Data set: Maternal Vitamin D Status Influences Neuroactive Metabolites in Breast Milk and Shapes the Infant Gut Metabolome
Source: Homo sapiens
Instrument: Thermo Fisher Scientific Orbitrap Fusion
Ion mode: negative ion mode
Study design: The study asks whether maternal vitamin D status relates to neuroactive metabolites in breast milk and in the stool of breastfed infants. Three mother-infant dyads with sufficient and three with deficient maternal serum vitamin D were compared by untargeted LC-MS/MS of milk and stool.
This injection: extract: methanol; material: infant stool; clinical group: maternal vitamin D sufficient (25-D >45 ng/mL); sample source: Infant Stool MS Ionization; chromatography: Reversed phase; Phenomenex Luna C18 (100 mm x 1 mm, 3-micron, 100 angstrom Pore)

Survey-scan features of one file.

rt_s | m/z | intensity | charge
1259 | 145.0506 | 3.6e4 | -
1261 | 117.9286 | 4.5e4 | -
1262 | 112.9855 | 8.6e4 | -
1262 | 145.0506 | 3.8e4 | -
1262 | 117.0192 | 5.2e4 | -
1262 | 281.0700 | 4.0e4 | -
1263 | 146.9386 | 5.4e4 | -
1264 | 424.2678 | 2.6e4 | 1
1264 | 357.2837 | 8.4e4 | -
1265 | 117.9286 | 4.4e4 | -
1266 | 145.0506 | 3.7e4 | -
1267 | 112.9855 | 8.3e4 | -
1267 | 117.0192 | 5.3e4 | -
1267 | 443.3489 | 2.7e4 | -
1267 | 146.9233 | 2.0e4 | -
1269 | 144.0666 | 6.2e4 | -
1269 | 117.0192 | 5.5e4 | -
1269 | 362.9554 | 2.4e4 | -
1270 | 115.9206 | 3.2e4 | -
1270 | 429.1950 | 2.9e4 | -
1270 | 146.9233 | 1.8e4 | -
1271 | 293.2122 | 3.6e4 | -
1271 | 579.3534 | 4.6e4 | 1
1271 | 387.1844 | 2.2e4 | -
1272 | 362.9555 | 2.6e4 | -
1273 | 146.9233 | 2.3e4 | -
1274 | 362.9817 | 2.0e4 | -
1274 | 145.0506 | 3.4e4 | -
1274 | 117.0192 | 5.2e4 | -
1274 | 174.9561 | 5.2e4 | -
1274 | 117.9286 | 4.5e4 | -
1274 | 115.9206 | 3.2e4 | -
1276 | 453.2315 | 5.1e4 | -
1277 | 112.9855 | 8.5e4 | -
1277 | 146.9233 | 2.1e4 | -
1278 | 117.9286 | 4.7e4 | -
1278 | 399.2691 | 2.4e4 | -
1279 | 145.0506 | 3.6e4 | -
1280 | 309.2070 | 5.0e4 | -
1280 | 117.0192 | 4.9e4 | -
